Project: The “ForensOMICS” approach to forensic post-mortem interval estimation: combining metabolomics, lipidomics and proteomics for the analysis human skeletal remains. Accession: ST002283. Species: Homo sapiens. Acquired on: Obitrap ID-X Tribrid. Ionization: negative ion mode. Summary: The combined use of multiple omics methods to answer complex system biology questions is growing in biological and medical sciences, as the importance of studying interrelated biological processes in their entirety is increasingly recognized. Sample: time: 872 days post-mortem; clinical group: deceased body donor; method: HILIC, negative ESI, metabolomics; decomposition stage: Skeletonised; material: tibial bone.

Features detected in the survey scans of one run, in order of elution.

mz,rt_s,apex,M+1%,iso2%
638.461,111,2.1e5,-,-
609.413,111,1.9e5,-,-
372.237,111,1.6e5,-,-
769.443,111,1.6e5,-,-
673.424,111,1.6e5,56,-
433.010,111,1.5e5,-,-
533.173,111,1.5e5,-,-
411.214,111,1.5e5,-,-
554.407,111,1.3e5,-,-
422.228,111,1.2e5,-,-
948.658,111,1.2e5,-,-
941.665,111,1.1e5,-,-
380.240,111,7.3e4,-,-
949.667,111,3.3e5,55,-
515.162,111,2.8e5,-,-
965.662,111,2.4e5,60,-
528.367,111,2.0e5,45,-
741.587,111,1.9e5,-,-
671.449,111,1.9e5,63,-
835.414,111,1.6e5,-,-
573.419,111,1.5e5,-,-
442.316,111,1.5e5,-,-
931.658,111,1.4e5,87,-
747.402,111,1.3e5,-,-
1017.656,111,1.3e5,-,-
507.029,111,1.2e5,-,-
632.413,111,9.4e4,-,-
389.229,111,8.5e4,-,-
819.595,111,7.2e4,-,-
589.414,112,3.3e5,-,-
430.315,112,3.2e5,-,-
951.682,112,2.7e5,-,-
713.420,112,2.6e5,-,-
465.185,112,2.4e5,28,-
569.191,112,2.2e5,-,-
403.208,112,2.1e5,-,-
451.305,112,1.8e5,-,-
963.648,112,1.6e5,-,-
406.294,112,1.5e5,-,-
413.229,112,1.4e5,-,-
407.240,112,1.3e5,-,-
602.409,112,1.2e5,-,-
584.394,112,1.2e5,-,-
540.368,112,8.9e4,-,-
1001.661,112,8.2e4,-,-
711.501,112,7.8e4,-,-
673.466,112,2.2e5,61,-
675.394,112,1.9e5,-,-
478.316,112,1.7e5,-,-
591.429,112,1.7e5,-,-
637.443,112,1.6e5,-,-
933.672,112,1.3e5,-,-
417.218,112,1.1e5,-,-
377.172,112,1.1e5,-,-
669.434,112,1.1e5,-,-
1019.669,112,1.0e5,-,-
423.323,112,9.0e4,-,-
785.439,112,7.7e4,-,-
408.274,112,6.8e4,-,-
663.422,113,2.2e5,-,-
360.223,113,1.9e5,-,-
751.432,113,1.9e5,-,-
353.268,113,1.6e5,-,-
429.224,113,9.2e4,-,-
983.671,113,9.1e4,-,-
550.409,113,9.1e4,-,-
947.653,113,1.9e5,-,-
411.329,113,1.1e5,-,-
571.405,113,7.3e4,-,-
412.341,114,1.6e5,-,-
379.283,114,1.4e5,-,-
359.185,114,1.3e5,-,-
536.340,114,1.2e5,-,-
496.272,114,1.2e5,-,-
441.250,114,9.9e4,-,-
542.382,114,6.5e4,-,-
594.377,114,2.4e5,-,-
644.497,114,1.8e5,-,-
661.407,114,1.5e5,48,-
710.557,114,9.2e4,-,-
584.340,115,2.3e5,37,-
637.410,115,1.8e5,-,-
393.170,115,1.7e5,-,-
396.199,115,1.3e5,-,-
511.078,115,1.3e5,-,-
484.364,115,1.2e5,-,-
558.378,115,1.1e5,-,-
643.397,115,9.8e4,-,-
550.355,115,2.8e5,-,-
585.416,115,2.5e5,-,-
501.311,115,2.3e5,44,-
372.252,115,2.0e5,-,-
604.399,115,1.5e5,-,-
520.344,115,8.8e4,-,-
391.283,115,8.1e4,-,-
597.472,115,7.9e4,-,-
760.600,115,7.0e4,-,-
617.443,116,2.7e5,-,-
568.464,116,2.0e5,-,-
479.336,116,1.8e5,-,-
